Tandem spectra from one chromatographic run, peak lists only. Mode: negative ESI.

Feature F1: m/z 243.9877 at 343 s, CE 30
[214.027] 79
[242.023] 100

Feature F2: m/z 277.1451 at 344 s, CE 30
[205.160] 100

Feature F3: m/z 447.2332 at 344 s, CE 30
[137.502] 19
[161.024] 100

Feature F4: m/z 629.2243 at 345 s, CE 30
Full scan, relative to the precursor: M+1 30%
[313.119] 94
[408.586] 54
[468.180] 100
[629.226] 86

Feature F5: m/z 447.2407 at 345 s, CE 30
[161.024] 100

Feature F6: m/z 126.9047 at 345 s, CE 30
[126.904] 100

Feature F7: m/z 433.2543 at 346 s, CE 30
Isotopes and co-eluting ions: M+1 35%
[145.030] 100

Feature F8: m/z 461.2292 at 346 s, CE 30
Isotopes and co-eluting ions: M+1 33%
[293.211] 100

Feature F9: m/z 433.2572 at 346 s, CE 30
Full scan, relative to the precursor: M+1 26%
[117.034] 29
[119.049] 35
[145.028] 100
[163.039] 56
[287.224] 31

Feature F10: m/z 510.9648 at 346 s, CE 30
[313.035] 39
[431.006] 100

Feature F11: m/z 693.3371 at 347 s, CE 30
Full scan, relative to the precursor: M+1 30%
[397.130] 74
[397.140] 100

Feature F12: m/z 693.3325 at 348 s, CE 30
[397.136] 100

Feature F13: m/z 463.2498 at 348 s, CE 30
[119.049] 15
[145.028] 100
[163.039] 26
[285.207] 26
[295.227] 61

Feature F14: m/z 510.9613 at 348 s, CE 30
[313.034] 19
[313.567] 19
[431.005] 100

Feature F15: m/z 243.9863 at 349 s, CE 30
[226.025] 77
[242.022] 100

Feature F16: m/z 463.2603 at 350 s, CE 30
[119.049] 16
[126.966] 14
[145.029] 100
[163.040] 58
[277.216] 24
[285.209] 32
[295.226] 81

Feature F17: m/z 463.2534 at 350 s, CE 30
[145.029] 85
[163.042] 23
[277.216] 33
[295.228] 100

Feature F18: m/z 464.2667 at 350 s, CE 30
[296.231] 100

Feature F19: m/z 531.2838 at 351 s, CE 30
[205.014] 100
[249.184] 78

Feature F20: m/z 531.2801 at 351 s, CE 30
[115.923] 14
[249.186] 100
[295.230] 31

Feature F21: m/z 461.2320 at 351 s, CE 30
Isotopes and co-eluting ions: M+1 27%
[293.211] 100

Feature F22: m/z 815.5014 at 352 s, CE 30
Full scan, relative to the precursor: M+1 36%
[815.497] 100

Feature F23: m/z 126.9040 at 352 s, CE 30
[126.905] 100

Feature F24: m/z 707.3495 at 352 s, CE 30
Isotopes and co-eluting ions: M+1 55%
[263.200] 48
[397.133] 100
[397.463] 19

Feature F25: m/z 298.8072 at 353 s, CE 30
[126.905] 100

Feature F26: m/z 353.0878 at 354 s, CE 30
[191.055] 100

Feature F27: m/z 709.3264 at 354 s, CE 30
[279.232] 100

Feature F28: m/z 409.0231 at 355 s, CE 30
[314.043] 100

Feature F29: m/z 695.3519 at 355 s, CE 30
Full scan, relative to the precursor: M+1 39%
[397.134] 100
[415.146] 69

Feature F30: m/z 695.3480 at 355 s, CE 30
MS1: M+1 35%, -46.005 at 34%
[251.203] 100
[251.557] 46
[397.139] 82

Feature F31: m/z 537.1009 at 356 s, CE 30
[375.070] 100

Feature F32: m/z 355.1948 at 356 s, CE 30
[199.006] 46
[315.635] 10
[355.193] 100

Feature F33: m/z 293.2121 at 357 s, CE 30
[104.118] 100

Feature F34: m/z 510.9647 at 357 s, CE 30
[431.007] 100

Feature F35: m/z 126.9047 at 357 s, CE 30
[126.904] 100

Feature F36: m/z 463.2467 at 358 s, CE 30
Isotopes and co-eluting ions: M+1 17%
[277.216] 45
[295.228] 100

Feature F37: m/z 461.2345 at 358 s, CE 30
[293.213] 100

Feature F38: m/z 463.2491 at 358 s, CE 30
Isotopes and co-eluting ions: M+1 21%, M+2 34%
[277.217] 38
[295.229] 100

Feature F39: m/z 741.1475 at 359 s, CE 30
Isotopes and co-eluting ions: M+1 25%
[165.019] 100

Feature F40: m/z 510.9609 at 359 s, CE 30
[112.339] 9
[313.035] 22
[415.982] 22
[431.005] 100

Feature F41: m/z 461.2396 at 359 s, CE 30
[175.038] 54
[179.035] 100
[293.210] 54

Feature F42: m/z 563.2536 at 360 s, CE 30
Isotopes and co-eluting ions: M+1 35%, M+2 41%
[164.986] 12
[225.005] 18
[563.254] 100

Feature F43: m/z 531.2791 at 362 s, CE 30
[249.187] 66
[253.092] 11
[429.233] 53
[461.256] 100
[463.256] 30

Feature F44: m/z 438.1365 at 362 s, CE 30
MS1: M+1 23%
[281.086] 100

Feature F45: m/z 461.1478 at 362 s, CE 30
[133.029] 20
[134.037] 80
[135.045] 77
[149.060] 3
[160.016] 6
[161.024] 100
[175.040] 52
[178.027] 11
[179.035] 90
[193.051] 30
[267.199] 3
[285.207] 6
[293.214] 5
[326.082] 3
[361.239] 5
[429.229] 89

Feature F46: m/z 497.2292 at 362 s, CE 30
[152.997] 10
[179.034] 29
[245.042] 31
[416.990] 23
[429.232] 34
[461.255] 100

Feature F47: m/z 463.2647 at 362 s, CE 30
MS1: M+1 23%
[134.038] 27
[135.045] 30
[161.025] 35
[175.040] 30
[179.035] 43
[193.050] 12
[277.219] 11
[295.225] 16
[431.242] 46
[463.267] 100

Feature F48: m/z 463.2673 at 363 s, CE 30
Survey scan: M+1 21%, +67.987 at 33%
[134.037] 25
[135.045] 46
[161.024] 34
[162.030] 7
[175.039] 22
[176.042] 6
[178.025] 11
[179.036] 27
[181.041] 7
[277.214] 9
[295.229] 11
[431.244] 41
[463.271] 100

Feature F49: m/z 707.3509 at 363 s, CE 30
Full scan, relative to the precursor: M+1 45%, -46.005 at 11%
[119.034] 13
[235.080] 15
[263.202] 73
[277.216] 32
[279.234] 23
[397.135] 100
[415.146] 50

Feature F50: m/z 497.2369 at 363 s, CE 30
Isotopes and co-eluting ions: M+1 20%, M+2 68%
[134.037] 14
[135.045] 15
[152.996] 14
[161.024] 15
[175.040] 24
[179.036] 20
[207.213] 16
[245.044] 29
[429.231] 19
[461.255] 100
[482.370] 6

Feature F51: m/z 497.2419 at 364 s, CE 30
[134.035] 21
[135.046] 18
[161.024] 24
[175.040] 12
[179.037] 10
[245.043] 33
[416.991] 14
[429.230] 30
[461.255] 100

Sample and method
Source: Ipomoea batatas
Instrument: Shimadzu LCMS-9030
Study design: Leaf metabolite profiles of four sweet potato cultivars grown in a randomized block trial in South Africa were compared by untargeted LC-MS. The aim was to find biochemical differences between cultivars.
Preparation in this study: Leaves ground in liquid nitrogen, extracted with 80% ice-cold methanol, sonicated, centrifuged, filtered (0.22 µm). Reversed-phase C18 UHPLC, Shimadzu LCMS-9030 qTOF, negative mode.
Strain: Atacama
Material: leaves
Extract: 80% methanol
Method: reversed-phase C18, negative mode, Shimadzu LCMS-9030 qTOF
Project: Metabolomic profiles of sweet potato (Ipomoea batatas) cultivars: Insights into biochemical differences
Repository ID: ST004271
